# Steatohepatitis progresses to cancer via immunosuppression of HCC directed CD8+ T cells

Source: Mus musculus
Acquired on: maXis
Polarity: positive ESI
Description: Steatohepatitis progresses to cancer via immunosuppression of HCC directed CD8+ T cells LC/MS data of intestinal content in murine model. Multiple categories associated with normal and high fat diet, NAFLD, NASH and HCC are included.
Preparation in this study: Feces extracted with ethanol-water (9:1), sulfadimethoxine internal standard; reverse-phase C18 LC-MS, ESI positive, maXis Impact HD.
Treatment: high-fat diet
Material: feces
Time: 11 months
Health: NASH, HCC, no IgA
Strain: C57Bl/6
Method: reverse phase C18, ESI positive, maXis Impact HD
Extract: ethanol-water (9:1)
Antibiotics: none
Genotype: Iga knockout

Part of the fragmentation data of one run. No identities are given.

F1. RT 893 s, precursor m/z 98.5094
Intense [over 30%]: 87.001; 96.007 | Moderate [5 to 30%]: 77.995; 86.003; 90.944; 97.007 | Faint [up to 5%]: 88.002

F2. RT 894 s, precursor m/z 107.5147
Intense [over 30%]: 76.997; 86.004; 93.017; 95.010 | Moderate [5 to 30%]: 75.007; 86.022; 87.003; 94.020; 102.023; 105.031

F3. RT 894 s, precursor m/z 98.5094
Intense [over 30%]: 87.001; 96.006 | Moderate [5 to 30%]: 76.999; 77.994; 88.002; 90.945; 97.006 | Faint [up to 5%]: 95.010

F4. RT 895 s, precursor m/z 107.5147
Intense [over 30%]: 76.997; 86.004; 93.017; 95.010 | Moderate [5 to 30%]: 77.998; 84.014; 85.941; 88.947; 94.087; 96.004

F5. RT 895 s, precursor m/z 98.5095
Intense [over 30%]: 87.001; 96.007 | Moderate [5 to 30%]: 77.996; 86.004; 90.945; 95.009

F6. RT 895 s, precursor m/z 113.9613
Intense [over 30%]: 113.961 | Moderate [5 to 30%]: 90.945; 100.940; 108.956 | Faint [up to 5%]: 91.944

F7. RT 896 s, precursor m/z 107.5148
Intense [over 30%]: 86.003; 93.017 | Moderate [5 to 30%]: 75.007; 77.000; 84.011; 87.002; 95.010; 97.950; 104.923; 105.024

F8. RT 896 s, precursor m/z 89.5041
Intense [over 30%]: 87.001 | Moderate [5 to 30%]: 77.996; 86.004

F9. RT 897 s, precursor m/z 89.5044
Intense [over 30%]: 87.001 | Moderate [5 to 30%]: 77.996; 86.004

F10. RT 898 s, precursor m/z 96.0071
Intense [over 30%]: 87.002; 96.008 | Moderate [5 to 30%]: 86.005; 90.946 | Faint [up to 5%]: 77.995; 94.065

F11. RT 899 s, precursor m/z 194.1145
Intense [over 30%]: 155.973; 164.982; 173.985 | Moderate [5 to 30%]: 90.945; 116.963; 135.039; 148.988; 150.969; 165.985; 194.113

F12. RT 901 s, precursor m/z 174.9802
Intense [over 30%]: 90.945; 130.999; 131.971; 132.956; 149.013; 149.958; 150.967; 167.968 | Moderate [5 to 30%]: 90.901; 155.972
